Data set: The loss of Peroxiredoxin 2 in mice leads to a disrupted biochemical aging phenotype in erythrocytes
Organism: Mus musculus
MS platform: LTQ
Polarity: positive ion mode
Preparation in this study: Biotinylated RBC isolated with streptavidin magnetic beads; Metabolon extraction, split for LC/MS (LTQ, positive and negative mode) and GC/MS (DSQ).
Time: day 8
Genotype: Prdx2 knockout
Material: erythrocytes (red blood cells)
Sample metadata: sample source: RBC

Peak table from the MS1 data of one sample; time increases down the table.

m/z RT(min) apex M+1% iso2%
225.2 5.84 1.0e4 - -
447.2 5.84 9.3e3 - -
248.1 5.84 9.2e3 - -
292.2 5.84 8.7e3 - -
671.4 5.84 8.6e3 - -
591.5 5.84 8.3e3 - -
519.3 5.84 8.2e3 - -
670.5 5.84 7.7e3 - -
912.2 5.84 7.7e3 - -
375.3 5.85 6.9e4 40 -
130.2 5.85 6.0e4 - -
149.1 5.85 3.2e4 - -
842.7 5.85 2.3e4 51 -
848.5 5.85 2.3e4 - -
329.4 5.85 2.2e4 - -
332.2 5.85 1.5e4 - -
363.2 5.85 1.4e4 - -
321.2 5.85 1.3e4 - -
270.2 5.85 1.3e4 - -
434.2 5.85 1.2e4 - -
747.7 5.85 1.2e4 73 -
425.4 5.85 1.1e4 - -
680.3 5.85 1.0e4 - -
124.1 5.85 9.9e3 - -
650.4 5.85 9.7e3 - -
226.4 5.85 9.7e3 - -
249.3 5.85 8.8e3 - -
897.6 5.86 5.3e4 - -
789.6 5.86 2.6e4 - -
357.3 5.86 2.5e4 - -
867.3 5.86 2.4e4 - -
168.1 5.86 2.1e4 - -
900.1 5.86 1.8e4 - -
114.2 5.86 1.7e4 - -
610.1 5.86 1.7e4 - -
689.7 5.86 1.6e4 - -
556.3 5.86 1.5e4 - -
598.5 5.86 1.5e4 - -
183.2 5.86 1.5e4 - -
366.3 5.86 1.4e4 - -
380.3 5.86 1.4e4 - -
237.1 5.86 1.3e4 - -
894.3 5.86 1.3e4 - -
432.4 5.86 1.3e4 - -
773.5 5.86 1.2e4 - -
159.2 5.86 1.2e4 - -
459.4 5.86 1.1e4 38 -
823.4 5.86 1.0e4 - -
178.1 5.86 9.8e3 - -
263.2 5.86 9.7e3 - -
424.2 5.86 9.3e3 - -
668.5 5.86 9.2e3 - -
499.5 5.86 8.8e3 - -
608.3 5.86 7.8e3 - -
612.3 5.86 7.8e3 - -
524.4 5.86 7.5e3 - -
373.2 5.86 3.2e4 - -
826.6 5.86 2.7e4 - -
791.5 5.86 2.3e4 77 -
224.2 5.86 2.1e4 - -
306.5 5.86 1.9e4 - -
437.3 5.86 1.6e4 - -
900.7 5.86 1.6e4 - -
298.3 5.86 1.5e4 - -
646.2 5.86 1.5e4 - -
379.3 5.86 1.5e4 - -
288.1 5.86 1.4e4 - -
243.2 5.86 1.3e4 - -
328.2 5.86 1.2e4 - -
294.3 5.86 1.2e4 - -
319.2 5.86 1.2e4 - -
428.2 5.86 1.1e4 - -
230.2 5.86 1.0e4 - -
513.2 5.86 1.0e4 - -
118.1 5.86 9.7e3 - -
190.2 5.86 9.1e3 - -
555.9 5.86 8.9e3 - -
100.2 5.86 8.8e3 - -
618.4 5.86 7.7e3 - -
530.4 5.86 7.5e3 - -
242.2 5.86 7.4e3 - -
287.1 5.86 7.0e3 - -
377.4 5.87 2.1e4 - -
624.1 5.87 2.0e4 - -
820.4 5.87 1.9e4 - -
865.5 5.87 1.7e4 - -
381.2 5.87 1.4e4 - -
547.5 5.87 1.3e4 - -
600.5 5.87 1.2e4 - -
434.8 5.87 1.2e4 - -
252.3 5.87 8.7e3 - -
191.1 5.87 8.3e3 - -
569.5 5.87 8.3e3 - -
876.6 5.87 8.0e3 - -
739.7 5.87 7.9e3 - -
749.7 5.87 7.8e3 - -
303.2 5.87 7.5e3 - -
601.6 5.88 2.5e4 - -
898.6 5.88 2.4e4 69 -
623.5 5.88 2.3e4 - -
207.2 5.88 1.7e4 - -
827.2 5.88 1.6e4 - -
855.6 5.88 1.6e4 75 -
131.3 5.88 1.2e4 - -
314.1 5.88 1.0e4 - -
580.2 5.88 1.0e4 - -
862.7 5.88 9.6e3 - -
706.7 5.88 9.1e3 - -
291.2 5.88 9.1e3 - -
518.1 5.88 9.1e3 - -
559.7 5.88 8.5e3 - -
258.3 5.88 8.1e3 - -
861.1 5.88 8.0e3 - -
744.3 5.88 6.7e4 52 19
180.3 5.88 5.1e4 - -
790.5 5.88 4.8e4 - -
509.7 5.88 1.5e4 - -
466.3 5.88 1.4e4 - -
869.9 5.88 1.3e4 - -
227.1 5.88 1.1e4 - -
228.2 5.88 1.1e4 - -
884.6 5.88 9.3e3 - -
816.5 5.89 4.0e4 - -
195.1 5.89 2.3e4 - -
860.4 5.89 1.9e4 - -
918.2 5.89 1.2e4 - -
471.5 5.89 1.1e4 - -
889.1 5.89 9.6e3 - -
193.1 5.89 9.0e3 - -
859.9 5.89 8.0e3 - -
510.3 5.90 3.5e4 42 24
536.0 5.90 1.1e4 - -
542.6 5.90 8.5e3 - -
515.3 5.90 8.3e3 - -
540.3 5.90 8.1e3 - -
479.2 5.90 7.0e3 - -
339.3 5.90 7.0e3 - -
799.5 5.90 5.5e4 41 29
503.5 5.90 4.7e4 39 -
405.4 5.90 3.5e4 - -
422.1 5.90 2.8e4 - -
557.6 5.90 1.7e4 41 -
535.5 5.90 1.6e4 - -
404.3 5.90 1.4e4 - -
826.1 5.90 1.4e4 - -
481.4 5.90 1.3e4 - -
772.1 5.90 1.0e4 - -
825.2 5.90 8.8e3 - -
406.7 5.91 6.0e4 - -
449.4 5.91 5.0e4 - -
795.6 5.91 5.0e4 - -
406.3 5.91 3.9e4 - -
802.3 5.91 2.9e4 - -
766.4 5.91 2.4e4 - -
481.1 5.91 1.6e4 - -
378.3 5.91 1.3e4 - -
142.2 5.91 1.0e4 - -
756.5 5.91 7.1e3 - -
384.2 5.92 6.1e4 - -
491.4 5.92 2.1e4 - -
400.4 5.92 1.9e4 - -
777.5 5.92 1.8e4 - -
476.4 5.92 1.0e4 - -
219.2 5.92 8.3e3 - -
874.5 5.92 7.8e3 - -
926.5 5.92 2.3e4 - -
475.8 5.92 2.0e4 - -
366.8 5.92 7.9e3 - -
716.6 5.92 7.0e3 - -
387.4 5.93 3.1e4 - -
371.2 5.93 1.4e4 - -
912.4 5.94 9.9e3 - -
854.0 5.94 7.2e3 - -
849.3 5.94 1.0e4 - -
685.7 5.94 8.2e3 - -
298.5 5.95 1.7e4 - -
821.5 5.95 1.0e4 - -
295.3 5.95 9.1e3 - -
897.0 5.95 8.8e3 - -
262.2 5.95 8.6e3 - -
341.3 5.95 7.0e3 - -
148.4 5.96 1.5e4 - -
955.8 5.96 1.4e4 - -
179.2 5.96 1.3e4 - -
843.6 5.96 1.2e4 - -
767.1 5.96 1.0e4 - -
793.6 5.96 9.3e3 - -
176.2 5.96 8.4e3 - -
329.6 5.97 2.6e4 - -
798.3 5.97 1.8e4 - -
940.6 5.97 1.7e4 - -
778.5 5.97 1.4e4 - -
160.4 5.97 1.4e4 - -
239.2 5.97 1.4e4 - -
868.5 5.97 1.2e4 - -
170.1 5.97 9.7e3 - -
235.2 5.97 9.7e3 - -
415.2 5.97 8.8e3 - -
749.0 5.97 6.9e3 - -
201.0 5.97 4.0e4 - -
383.4 5.97 3.6e4 - -
307.2 5.97 1.7e4 - -
216.2 5.97 1.2e4 - -
542.4 5.97 1.2e4 - -
447.3 5.97 1.0e4 - -
213.2 5.97 9.9e3 - -
226.3 5.97 8.3e3 - -
429.3 5.97 7.8e3 - -
105.0 5.97 6.9e3 - -
852.1 5.97 6.9e3 - -
204.2 5.98 3.4e4 - -
367.3 5.98 2.7e4 - -
819.5 5.98 2.2e4 - -
189.2 5.98 1.5e4 - -
327.3 5.98 1.3e4 - -
230.1 5.98 1.3e4 - -
586.4 5.98 1.1e4 - -
244.1 5.98 1.1e4 - -
270.3 5.98 1.0e4 - -
282.2 5.98 8.4e3 - -
723.8 5.98 7.6e3 - -
888.1 5.98 7.5e3 - -
835.5 5.99 4.9e4 - -
925.8 5.99 2.0e4 - -
306.6 5.99 1.7e4 - -
273.2 5.99 1.3e4 - -
432.4 5.99 1.3e4 - -
254.1 5.99 1.0e4 - -
257.3 5.99 1.0e4 - -
754.1 5.99 8.8e3 - -
863.5 5.99 7.8e3 - -
265.2 5.99 7.0e3 - -
524.1 5.99 4.2e4 - -
316.2 5.99 1.3e4 - -
722.4 5.99 9.4e3 - -
523.9 6.00 4.7e4 - -
768.4 6.00 4.1e4 - -
832.2 6.00 3.1e4 - -
837.5 6.00 3.1e4 - -
468.0 6.00 2.4e4 - -
460.3 6.00 2.1e4 - -
423.2 6.00 1.9e4 - -
975.9 6.00 1.3e4 - -
221.2 6.00 7.3e3 - -
794.5 6.01 6.2e4 60 -
497.1 6.01 4.0e4 - -
886.6 6.01 1.9e4 - -
518.6 6.01 1.0e4 - -
294.2 6.01 8.5e3 - -
825.6 6.01 5.3e4 - -
820.7 6.01 5.3e4 - -
624.2 6.01 5.3e4 - -
730.3 6.01 4.7e4 - -
731.4 6.01 3.9e4 - -
716.1 6.01 3.5e4 - -
626.6 6.01 2.3e4 - -
771.4 6.01 1.6e4 - -
305.4 6.01 9.6e3 - -
496.2 6.02 6.6e4 - -
798.4 6.02 6.3e4 - -
836.5 6.02 5.6e4 - -
729.9 6.02 3.8e4 - -
823.3 6.02 3.4e4 - -
772.5 6.02 3.3e4 - -
526.1 6.02 2.7e4 - -
742.3 6.02 2.5e4 - -
513.4 6.02 2.4e4 - -
329.3 6.02 1.4e4 - -
652.6 6.02 1.2e4 - -
817.8 6.03 6.8e4 - -
820.1 6.03 4.7e4 - -
717.4 6.03 4.1e4 - -
720.4 6.03 4.1e4 - -
494.6 6.03 3.3e4 - -
984.6 6.03 2.5e4 - -
749.6 6.03 2.3e4 - -
608.5 6.03 1.8e4 - -
955.1 6.03 1.0e4 - -
495.2 6.03 6.2e4 - -
745.4 6.03 3.8e4 - -
525.1 6.03 2.5e4 - -
840.4 6.03 1.8e4 - -
494.2 6.04 4.0e4 - -
479.3 6.04 2.3e4 - -
743.3 6.04 2.0e4 - -
529.5 6.04 1.6e4 - -
670.8 6.04 1.1e4 - -
528.2 6.05 3.4e4 - -
459.3 6.05 2.0e4 - -
838.4 6.05 2.0e4 - -
616.3 6.05 1.8e4 - -
550.8 6.05 1.1e4 - -
531.7 6.05 1.0e4 - -
801.6 6.05 6.4e4 - -
835.4 6.05 4.4e4 - -
364.5 6.05 4.1e4 - -
517.4 6.05 2.2e4 - -
133.1 6.05 2.1e4 - -
507.2 6.05 1.2e4 - -
722.7 6.05 9.5e3 - -
724.5 6.05 8.7e3 - -
725.4 6.05 8.7e3 - -
141.2 6.05 8.4e3 - -
496.7 6.06 1.3e4 - -
400.3 6.06 1.2e4 - -
481.4 6.06 7.7e3 - -
843.1 6.07 1.7e4 - -
388.3 6.07 1.3e4 - -
754.1 6.07 1.2e4 - -
565.3 6.07 9.2e3 - -
393.2 6.08 2.3e4 - -
365.3 6.08 2.1e4 - -
850.6 6.08 1.4e4 - -
885.6 6.08 1.2e4 - -
868.8 6.08 9.8e3 - -
841.5 6.08 9.7e3 - -
630.6 6.08 9.3e3 - -
829.0 6.08 4.3e4 - -
802.4 6.08 3.9e4 - -
799.2 6.08 1.7e4 - -
778.4 6.08 1.5e4 - -
646.5 6.08 9.0e3 - -
582.2 6.08 8.7e3 - -
132.2 6.08 8.7e3 - -
119.0 6.08 7.6e3 - -
540.5 6.08 7.2e3 - -
130.2 6.09 4.2e4 - -
104.2 6.09 2.9e4 - -
367.4 6.09 2.6e4 - -
287.2 6.09 2.1e4 - -
520.1 6.09 1.9e4 - -
848.9 6.09 1.5e4 - -
870.2 6.09 1.5e4 - -
380.6 6.09 1.1e4 - -
464.3 6.09 1.1e4 - -
679.4 6.09 9.5e3 - -
697.6 6.09 9.2e3 - -
238.3 6.09 8.6e3 - -
146.2 6.09 7.7e3 - -
896.5 6.10 3.2e4 - -
328.4 6.10 2.6e4 - -
701.4 6.10 2.3e4 - -
340.5 6.10 2.0e4 - -
886.3 6.10 1.4e4 - -
315.2 6.10 1.4e4 - -
666.4 6.10 1.2e4 - -
883.1 6.10 1.2e4 - -
661.9 6.10 1.1e4 - -
869.8 6.10 1.1e4 - -
523.0 6.10 9.4e3 - -
370.3 6.10 8.4e3 - -
829.7 6.10 4.8e4 - -
893.6 6.10 2.5e4 - -
317.8 6.10 2.0e4 - -
228.2 6.10 1.7e4 - -
363.2 6.10 1.5e4 - -
372.2 6.10 1.4e4 - -
870.7 6.10 1.3e4 - -
871.7 6.10 1.3e4 - -
683.9 6.10 1.2e4 - -
478.3 6.10 1.1e4 - -
652.2 6.11 6.7e4 51 21
825.2 6.11 4.8e4 - -
833.7 6.11 4.0e4 - -
832.9 6.11 3.4e4 - -
432.4 6.11 3.3e4 - -
844.6 6.11 2.7e4 - -
832.0 6.11 2.6e4 - -
524.1 6.11 2.0e4 - -
781.8 6.11 1.7e4 - -
301.2 6.11 1.6e4 - -
346.2 6.11 1.5e4 - -
509.0 6.11 1.5e4 - -
519.4 6.11 1.4e4 - -
249.2 6.11 1.2e4 - -
274.1 6.11 1.2e4 - -
665.6 6.11 1.1e4 - -
472.3 6.11 1.0e4 - -
443.2 6.11 1.0e4 - -
635.3 6.11 9.5e3 - -
920.8 6.11 9.3e3 - -
874.7 6.11 8.7e3 - -
984.8 6.11 7.8e3 - -
275.1 6.11 7.0e3 - -
819.0 6.12 6.8e4 81 -
431.3 6.12 5.4e4 - -
824.6 6.12 3.7e4 - -
467.9 6.12 3.6e4 - -
842.4 6.12 2.8e4 83 -
384.3 6.12 2.8e4 - -
661.5 6.12 2.5e4 - -
897.5 6.12 2.2e4 - -
525.6 6.12 1.9e4 - -
321.1 6.12 1.6e4 - -
310.2 6.12 1.6e4 - -
375.3 6.12 1.5e4 - -
862.3 6.12 1.5e4 - -
214.2 6.12 1.3e4 - -
518.2 6.12 1.2e4 - -
522.0 6.12 9.9e3 - -
